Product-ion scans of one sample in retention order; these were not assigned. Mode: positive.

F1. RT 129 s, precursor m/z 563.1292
{"masses": [98.9753, 110.9754, 116.9858, 128.9862, 143.0014, 146.9960, 158.9964, 161.0114, 170.9965, 177.0069, 185.0120, 189.0067, 201.0068, 203.0228, 219.0177, 237.0280, 259.0485, 280.0255, 283.0490, 287.0432, 295.0497, 298.0342, 301.0587, 309.0654, 313.0600, 325.0595, 333.0527, 337.0595, 351.0597, 385.0804, 403.0909, 427.0919, 445.1017, 517.1226, 535.1296, 563.1312],
 "heights": [19, 7, 12, 8, 15, 6, 35, 17, 17, 28, 22, 19, 18, 11, 55, 39, 17, 11, 9, 18, 18, 7, 17, 8, 29, 10, 6, 9, 13, 9, 50, 25, 14, 100, 15, 12]}

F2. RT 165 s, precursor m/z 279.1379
{"masses": [79.0543, 81.0701, 91.0542, 95.0492, 103.0540, 107.0491, 109.0283, 115.0541, 116.0621, 117.0697, 123.0440, 129.0698, 131.0491, 132.0570, 133.0647, 135.0804, 141.0702, 143.0855, 145.0647, 149.0967, 159.0809, 170.1090, 171.0812, 199.0753, 209.0966, 211.0753, 213.0920, 219.0805, 223.0755, 225.0910, 233.0971, 237.0910, 238.1002, 251.1070, 261.1270, 279.1396],
 "heights": [6, 5, 4, 4, 4, 15, 4, 5, 9, 12, 6, 8, 13, 9, 5, 14, 3, 4, 7, 3, 3, 4, 3, 16, 4, 87, 3, 5, 11, 50, 3, 73, 3, 6, 5, 100]}

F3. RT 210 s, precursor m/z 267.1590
{"masses": [81.0700, 85.0650, 93.0698, 95.0492, 95.0858, 97.0648, 99.0440, 105.0696, 107.0856, 109.0647, 109.1012, 111.0805, 119.0856, 121.0649, 121.1014, 123.0804, 125.0597, 125.0961, 133.1013, 135.0808, 139.0754, 145.1013, 149.0963, 151.0750, 161.0960, 163.1118, 167.1068, 179.1063, 181.1218, 189.1278, 191.1075, 209.1171, 231.1377, 249.1485, 249.1853, 267.1572],
 "heights": [14, 14, 16, 14, 18, 16, 21, 13, 22, 22, 10, 20, 16, 12, 16, 19, 10, 11, 16, 14, 19, 19, 18, 11, 10, 18, 12, 9, 20, 18, 15, 40, 13, 26, 12, 100]}

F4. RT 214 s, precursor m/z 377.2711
{"masses": [81.0699, 83.0492, 93.0698, 95.0490, 95.0855, 99.0440, 99.0802, 105.0700, 107.0854, 109.0647, 109.1011, 119.0854, 121.1011, 123.0804, 125.0960, 127.0751, 127.1117, 131.0852, 133.1011, 135.0803, 135.1165, 137.0962, 145.1010, 147.1167, 149.0958, 151.1117, 157.1006, 159.1168, 161.0959, 163.1117, 165.1269, 171.1167, 173.1323, 185.1320, 189.1271, 359.2578],
 "heights": [57, 41, 87, 36, 83, 84, 37, 55, 82, 83, 100, 66, 58, 74, 85, 44, 69, 34, 78, 34, 36, 52, 59, 58, 75, 36, 34, 37, 37, 46, 33, 39, 44, 43, 50, 42]}

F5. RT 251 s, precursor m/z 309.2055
{"masses": [81.0701, 83.0492, 85.0651, 93.0699, 95.0491, 95.0856, 97.0648, 99.0441, 99.0805, 105.0699, 107.0856, 109.0647, 109.1011, 111.0804, 119.0854, 121.1010, 123.0803, 125.0599, 125.0961, 133.1006, 135.0804, 137.0956, 139.0748, 145.1010, 149.0962, 151.1116, 153.0912, 161.0958, 163.1121, 179.1062, 181.1226, 193.1225, 205.1220, 273.1849, 291.1952, 309.2040],
 "heights": [16, 8, 11, 17, 9, 20, 9, 20, 13, 10, 16, 12, 8, 13, 12, 13, 21, 8, 19, 10, 9, 12, 10, 11, 14, 18, 7, 8, 11, 7, 9, 7, 9, 15, 30, 100]}

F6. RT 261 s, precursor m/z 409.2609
{"masses": [81.0700, 83.0491, 85.0648, 93.0700, 95.0491, 95.0855, 99.0441, 105.0698, 107.0857, 109.0646, 109.1011, 111.0805, 119.0853, 121.0648, 121.1013, 123.0807, 125.0959, 127.0746, 127.1117, 131.0851, 133.1012, 135.0804, 137.0956, 145.1010, 149.0961, 151.1120, 153.0907, 155.1066, 161.0961, 163.1115, 165.0913, 189.1262, 205.1227, 293.1713, 335.2185, 409.2633],
 "heights": [14, 14, 12, 19, 11, 14, 24, 10, 19, 20, 13, 12, 12, 9, 11, 19, 26, 11, 13, 9, 14, 9, 11, 11, 16, 11, 11, 11, 12, 10, 10, 9, 10, 17, 21, 100]}

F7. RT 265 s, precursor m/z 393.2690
{"masses": [81.0700, 83.0490, 93.0697, 95.0490, 95.0854, 97.0647, 99.0439, 99.0803, 105.0698, 107.0854, 109.0647, 109.1014, 111.0804, 119.0854, 121.1011, 123.0804, 125.0959, 127.1116, 131.0857, 133.1011, 135.0802, 137.0960, 141.0908, 145.1011, 147.1165, 149.0962, 155.1065, 159.1165, 163.1118, 187.1122, 189.1270, 205.1220, 233.1149, 357.2422, 375.2569, 393.2638],
 "heights": [29, 29, 33, 29, 37, 22, 38, 21, 21, 33, 43, 25, 23, 32, 32, 36, 46, 44, 21, 28, 40, 21, 21, 25, 21, 27, 21, 30, 34, 24, 23, 53, 41, 21, 28, 100]}

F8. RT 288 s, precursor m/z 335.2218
{"masses": [81.0700, 85.0649, 93.0699, 95.0855, 99.0441, 105.0699, 107.0854, 109.0648, 111.0804, 119.0854, 121.0648, 121.1010, 123.0802, 125.0961, 131.0856, 133.1012, 135.0803, 135.1163, 137.0958, 141.0909, 145.1011, 147.1167, 149.0962, 151.1117, 157.1009, 159.1166, 163.1121, 173.1323, 175.1115, 179.1059, 189.1273, 207.1377, 217.1586, 299.2010, 317.2110, 335.2192],
 "heights": [7, 10, 12, 10, 7, 7, 13, 9, 7, 9, 5, 12, 14, 26, 5, 9, 7, 5, 4, 5, 5, 7, 7, 13, 6, 9, 4, 5, 5, 6, 8, 9, 6, 8, 17, 100]}

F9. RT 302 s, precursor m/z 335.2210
{"masses": [81.0699, 85.0648, 93.0697, 95.0855, 99.0439, 99.0801, 105.0697, 107.0857, 109.0647, 109.1011, 111.0803, 119.0854, 121.0646, 121.1010, 123.0804, 125.0960, 131.0851, 133.1010, 135.0802, 137.0958, 145.1007, 147.1169, 149.0958, 149.1325, 151.1114, 159.1169, 163.1116, 165.1272, 173.1327, 177.1268, 201.1633, 207.1376, 253.1787, 299.1995, 317.2113, 335.2191],
 "heights": [12, 21, 16, 20, 7, 8, 12, 22, 15, 12, 14, 13, 8, 14, 14, 41, 7, 13, 10, 11, 9, 8, 10, 8, 13, 12, 9, 7, 8, 8, 14, 11, 14, 10, 32, 100]}

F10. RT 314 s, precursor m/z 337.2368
{"masses": [79.0543, 81.0700, 85.0648, 91.0542, 93.0697, 95.0856, 99.0803, 105.0700, 107.0857, 109.0649, 109.1013, 111.0802, 119.0855, 121.1009, 123.0801, 125.0597, 125.0958, 133.1009, 135.0805, 135.1166, 137.0960, 145.1008, 147.1168, 149.0958, 151.1120, 163.1117, 165.0908, 167.1066, 175.1115, 179.1065, 183.1012, 193.1224, 209.1164, 291.1954, 319.2262, 337.2337],
 "heights": [4, 8, 4, 4, 10, 9, 7, 4, 11, 6, 9, 4, 5, 5, 6, 4, 6, 7, 4, 4, 4, 5, 5, 5, 8, 5, 7, 4, 4, 4, 6, 7, 11, 7, 5, 100]}

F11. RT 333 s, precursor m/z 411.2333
{"masses": [81.0701, 83.0486, 93.0701, 95.0489, 95.0856, 97.0649, 97.1012, 99.0441, 107.0854, 109.1010, 119.0850, 121.0652, 121.1013, 123.1164, 125.0593, 125.0961, 127.1112, 131.0856, 133.1008, 135.0809, 147.1166, 149.0964, 155.1063, 157.1008, 159.1168, 163.1113, 185.1316, 187.1477, 199.1069, 228.1831, 261.0341, 376.4005, 393.2657, 393.3177, 411.2344],
 "heights": [12, 4, 5, 4, 13, 4, 5, 6, 7, 13, 11, 5, 11, 6, 4, 7, 6, 5, 5, 5, 9, 5, 4, 6, 9, 6, 5, 6, 4, 4, 5, 5, 5, 5, 100]}

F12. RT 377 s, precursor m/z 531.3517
{"masses": [79.0545, 81.0699, 83.0493, 83.0853, 93.0701, 95.0857, 97.1012, 107.0855, 109.1013, 111.0806, 119.0860, 121.1012, 125.0960, 127.1118, 133.1017, 135.0806, 143.1071, 147.1179, 153.0915, 159.1176, 171.1020, 189.1119, 189.1642, 199.1331, 201.1480, 227.1275, 245.1375, 343.2492, 369.2269, 371.2434, 387.2368, 415.2835, 425.3038, 457.2934, 473.3284, 513.3405],
 "heights": [9, 19, 4, 19, 9, 8, 77, 30, 18, 5, 4, 7, 100, 38, 9, 8, 9, 5, 15, 4, 15, 85, 6, 5, 29, 59, 17, 26, 38, 32, 36, 27, 4, 6, 5, 34]}

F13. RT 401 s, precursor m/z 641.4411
{"masses": [81.0701, 83.0856, 93.0698, 95.0855, 97.1012, 105.0699, 107.0856, 109.1012, 119.0852, 121.0648, 121.1011, 123.1168, 131.0853, 133.1012, 135.0805, 137.1324, 145.1010, 147.0803, 147.1169, 155.1428, 159.1170, 161.0963, 173.0964, 175.1116, 197.1325, 213.1277, 215.1434, 229.1590, 241.1584, 253.1946, 255.1745, 281.1894, 435.3245, 453.3355, 623.4313, 641.4468],
 "heights": [62, 36, 42, 100, 29, 45, 86, 73, 38, 32, 49, 35, 23, 37, 25, 52, 26, 27, 37, 71, 33, 26, 39, 23, 32, 24, 43, 53, 36, 60, 29, 46, 78, 56, 88, 62]}

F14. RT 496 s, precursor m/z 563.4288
{"masses": [93.0696, 263.1618, 307.1552, 307.1877, 307.2232, 563.4326],
 "heights": [4, 11, 4, 100, 5, 39]}

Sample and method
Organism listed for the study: Homo sapiens
Instrument: Q Exactive
Study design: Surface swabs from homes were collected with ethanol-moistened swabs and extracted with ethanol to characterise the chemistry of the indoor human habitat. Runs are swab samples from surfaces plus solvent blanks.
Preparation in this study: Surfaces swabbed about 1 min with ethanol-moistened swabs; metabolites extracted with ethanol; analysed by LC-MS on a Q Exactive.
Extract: ethanol
Setting: house
Material: surface swab
Data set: Homechem LCMS data
Keywords: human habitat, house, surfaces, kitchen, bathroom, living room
